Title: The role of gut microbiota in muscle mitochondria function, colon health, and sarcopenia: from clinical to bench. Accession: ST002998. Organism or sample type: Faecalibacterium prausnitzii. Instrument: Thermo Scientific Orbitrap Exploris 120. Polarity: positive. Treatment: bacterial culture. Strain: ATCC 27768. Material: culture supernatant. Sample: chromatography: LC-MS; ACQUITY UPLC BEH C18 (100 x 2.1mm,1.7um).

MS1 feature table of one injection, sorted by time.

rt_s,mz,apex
150,568.3,3.3e5
150,667.4,3.3e5
150,481.3,2.8e5
150,830.4,2.1e5
150,126.0,1.9e5
150,556.4,2.9e6
150,350.2,2.6e6
150,754.4,2.6e6
150,116.1,2.6e6
150,269.2,2.6e6
150,334.1,1.5e6
150,769.4,1.0e6
150,173.1,9.6e5
150,176.1,6.9e5
150,864.6,6.3e5
150,453.2,5.6e5
150,366.2,5.6e5
150,664.3,5.3e5
150,758.4,3.7e5
150,739.4,3.6e5
150,188.2,2.8e5
150,109.1,2.7e5
150,72.8,2.1e5
151,845.5,1.4e6
151,960.5,1.2e6
151,333.2,6.8e5
151,731.4,6.8e5
151,815.5,6.5e5
151,454.3,6.1e5
151,867.5,4.0e5
151,210.1,3.3e5
151,901.6,2.5e5
152,802.5,2.5e6
152,734.4,1.4e6
152,401.8,1.2e6
152,596.3,1.1e6
152,743.5,1.0e6
152,464.3,7.5e5
152,79.2,6.4e5
152,777.4,2.7e5
152,246.2,2.8e6
152,344.2,2.7e6
152,609.3,2.2e6
152,423.2,1.9e6
152,85.5,1.7e6
152,823.5,1.2e6
152,262.1,1.2e6
152,1011.6,1.2e6
152,686.4,1.1e6
152,483.3,1.1e6
152,728.4,1.1e6
152,272.2,8.0e5
152,757.5,7.7e5
152,946.5,7.3e5
152,85.6,6.7e5
152,813.5,5.1e5
152,724.4,4.8e5
152,708.4,4.6e5
152,646.4,3.5e5
152,1033.6,3.4e5
153,790.4,3.2e6
153,799.5,2.3e6
153,392.2,1.3e6
153,677.4,1.3e6
153,827.5,1.1e6
153,449.2,8.9e5
153,783.5,8.6e5
153,326.2,8.2e5
153,193.1,7.9e5
153,820.5,6.8e5
153,532.3,6.5e5
153,153.1,5.5e5
153,139.1,4.5e5
153,730.4,4.1e5
153,773.5,3.4e5
153,156.1,3.1e5
153,579.3,3.1e5
153,671.4,3.0e5
153,914.5,2.8e5
153,833.5,2.6e5
153,699.4,2.6e5
153,583.4,2.3e5
153,82.1,2.2e5
153,554.3,2.1e5
154,182.1,2.5e6
154,247.1,1.5e6
154,100.1,2.8e5
154,516.3,3.2e6
154,227.1,1.5e6
154,94.1,1.0e6
154,291.1,5.7e5
154,236.1,5.5e5
154,672.4,5.3e5
154,631.3,4.6e5
154,209.1,3.3e5
154,155.1,3.3e5
154,281.1,2.8e5
155,194.2,3.4e6
155,300.2,3.1e6
155,217.1,2.6e6
155,581.4,1.7e6
155,650.3,1.7e6
155,222.2,1.5e6
155,726.4,1.3e6
155,821.5,7.0e5
155,982.5,5.5e5
155,445.2,4.4e5
155,165.1,3.3e5
155,878.6,2.7e5
155,683.3,2.3e5
155,524.3,1.9e6
155,573.3,1.9e6
155,221.1,9.8e5
156,990.5,2.2e6
156,320.2,2.1e6
156,301.2,2.0e6
156,465.2,1.4e6
156,187.1,1.4e6
156,1012.5,1.0e6
156,310.2,8.0e5
156,812.4,3.6e5
157,788.5,3.2e6
157,389.2,2.9e6
157,547.3,1.4e6
157,425.2,1.2e6
157,514.3,1.1e6
157,484.3,1.1e6
157,560.3,1.0e6
157,421.2,1.0e6
157,402.2,8.4e5
157,358.1,8.1e5
157,720.4,6.6e5
157,505.3,6.5e5
157,364.2,5.7e5
157,599.4,5.4e5
157,500.3,4.2e5
157,764.4,4.0e5
158,259.2,3.3e6
158,338.2,3.2e6
158,661.4,3.1e6
158,274.2,3.0e6
158,379.2,2.8e6
158,766.5,1.9e6
158,513.3,1.9e6
158,333.2,1.8e6
158,306.1,1.8e6
158,417.2,1.7e6
158,411.3,1.7e6
158,313.1,1.6e6
158,335.1,1.4e6
158,523.2,1.4e6
158,273.1,1.4e6
158,377.2,1.4e6
158,299.2,1.3e6
158,107.1,1.3e6
158,262.1,1.3e6
158,589.3,1.2e6
158,366.2,1.2e6
158,588.3,1.2e6
158,838.5,1.2e6
158,326.2,9.8e5
158,451.2,9.1e5
158,324.2,9.0e5
158,272.2,9.0e5
158,723.4,8.8e5
158,731.4,7.3e5
158,277.1,6.2e5
158,332.1,6.2e5
158,529.3,5.8e5
158,520.3,5.2e5
158,396.2,4.0e5
158,550.3,3.7e5
158,569.3,3.2e6
158,185.1,1.3e6
158,433.3,1.2e6
158,279.1,1.0e6
158,410.2,8.8e5
159,242.1,3.0e6
159,237.1,2.9e6
159,548.3,1.8e6
159,157.1,1.4e6
159,536.2,1.2e6
159,481.3,5.0e5
159,698.4,1.9e6
159,806.4,1.5e6
159,622.4,9.4e5
159,896.5,5.5e5
159,801.4,3.9e5
160,534.2,3.1e6
160,409.2,2.8e6
160,201.1,2.4e6
160,297.2,2.4e6
160,378.2,2.2e6
160,170.1,2.2e6
160,976.5,1.6e6
160,1013.5,1.5e6
160,281.2,1.3e6
160,316.2,1.0e6
160,864.6,8.2e5
160,89.1,6.3e5
160,732.4,6.3e5
161,456.3,3.2e6
161,479.3,2.8e6
161,360.2,2.8e6
161,447.2,2.7e6
161,226.1,2.6e6
161,314.2,2.3e6
161,135.1,2.2e6
161,311.2,2.0e6
161,724.4,1.7e6
161,600.2,1.5e6
161,470.3,1.4e6
161,541.3,1.2e6
161,241.1,1.1e6
161,478.3,1.0e6
161,776.4,1.0e6
161,442.3,9.6e5
161,555.3,8.6e5
161,175.1,7.6e5
161,367.2,7.5e5
162,787.5,1.9e6
162,423.2,1.7e6
162,403.3,2.9e6
162,431.2,2.5e6
162,350.2,1.2e6
162,419.2,1.2e6
162,578.4,1.2e6
162,356.2,1.1e6
162,194.2,1.1e6
162,444.2,8.0e5
162,389.2,3.5e5
163,207.1,2.2e6
163,461.2,2.2e6
163,76.6,1.6e6
163,783.4,1.2e6
163,272.2,8.5e5
163,76.7,5.1e5
163,800.5,6.1e5
163,918.5,3.4e5
165,280.1,2.5e6
165,630.4,8.4e5
165,140.1,2.3e6
165,375.2,1.1e6
165,364.2,3.9e5
166,504.3,2.9e6
166,262.1,1.4e6
167,378.2,3.0e6
167,266.1,2.8e6
167,482.3,2.6e6
167,300.2,2.5e6
167,556.4,1.6e6
167,216.2,1.5e6
167,514.3,1.3e6
167,502.3,1.3e6
167,790.5,1.1e6
167,815.5,9.3e5
167,416.3,7.1e5
167,599.4,6.9e5
167,419.2,2.5e6
167,615.3,2.4e6
167,176.1,1.8e6
167,333.2,1.8e6
167,751.5,1.5e6
167,290.2,1.5e6
167,394.2,1.5e6
167,568.3,1.2e6
167,669.4,1.1e6
167,499.3,1.0e6
167,185.1,9.7e5
167,173.1,9.2e5
167,148.1,8.2e5
167,180.1,7.8e5
167,360.2,7.8e5
167,494.3,6.3e5
167,744.4,5.2e5
167,485.3,4.2e5
167,80.0,2.8e5
168,303.1,2.5e6
168,926.5,1.8e6
168,619.3,1.2e6
168,324.1,7.3e5
168,575.3,6.2e5
169,226.1,2.6e6
169,1059.6,2.5e6
169,326.2,2.4e6
169,177.1,1.4e6
169,633.4,1.3e6
169,164.1,1.1e6
169,808.4,1.0e6
169,158.1,4.6e5
169,589.3,2.9e6
169,194.2,2.3e6
169,283.1,2.2e6
169,547.3,2.2e6
169,746.5,2.1e6
169,461.3,1.7e6
170,1181.7,2.8e6
170,588.3,2.7e6
170,212.1,2.2e6
170,326.7,1.6e6
170,930.5,1.3e6
170,728.4,1.2e6
170,755.5,1.0e6
170,859.5,1.0e6
170,904.5,7.6e5
170,197.1,5.7e5
170,961.6,3.7e5
171,456.3,3.0e6
171,710.5,2.3e6
171,273.2,1.6e6
171,760.5,1.4e6
171,312.2,1.0e6
171,444.2,9.2e5
171,389.2,6.1e5
171,450.2,5.9e5
171,571.3,5.5e5
171,866.5,5.4e5
171,84.1,2.6e5
171,74.9,2.0e6
171,112.1,2.0e6
171,200.2,1.1e6
171,414.2,1.0e6
171,302.2,7.5e5
171,129.1,6.6e5
171,307.0,6.2e5
171,75.1,6.0e5
171,225.1,5.3e5
171,886.5,2.8e5
172,208.2,3.1e6
172,70.1,2.7e6
172,489.3,1.9e6
172,435.2,1.9e6
172,102.1,1.8e6
172,365.2,1.8e6
172,472.3,1.7e6
172,776.5,1.2e6
172,89.5,1.2e6
172,880.5,8.3e5
172,377.2,4.4e5
172,285.1,4.4e5
172,478.3,3.9e5
172,211.1,3.4e5
173,827.4,3.3e6
173,417.2,1.5e6
173,789.4,1.3e6
173,272.2,1.3e6
173,546.3,9.9e5
173,623.3,5.5e5
173,371.2,2.6e6
173,267.1,1.6e6
173,427.2,1.6e6
173,289.1,7.2e5
173,441.2,7.1e5
173,713.4,4.6e5
173,350.1,4.2e5
173,449.2,2.2e5
174,143.1,2.5e6
174,464.2,1.5e6
174,171.1,1.3e6
174,670.4,7.6e5
174,446.3,5.7e5
174,852.5,5.4e5
174,630.3,4.8e5
174,142.0,4.1e5
174,141.1,2.4e5
175,269.1,2.2e6
175,116.1,2.0e6
175,331.2,1.7e6
175,714.4,1.7e6
175,122.3,1.1e6
175,598.3,8.1e5
175,433.2,7.4e5
175,122.4,6.3e5
175,540.3,6.2e5
175,233.1,5.8e5
175,501.3,5.8e5
175,518.8,5.3e5
175,255.1,4.6e5
175,1139.5,3.9e5
175,526.3,3.8e5
175,701.4,3.1e5
175,590.3,2.7e5
175,271.2,2.3e5
175,854.5,2.0e5
175,276.2,1.8e6
175,468.3,1.2e6
175,561.8,1.2e6
175,625.4,1.0e6
175,562.3,6.9e5
175,732.4,5.7e5
175,661.9,5.7e5
175,550.8,5.1e5
175,662.4,5.0e5
175,294.1,4.6e5
175,909.5,3.5e5
176,290.2,3.1e6
176,723.4,2.8e6
176,510.3,1.3e6
176,315.2,1.0e6
176,745.4,8.1e5
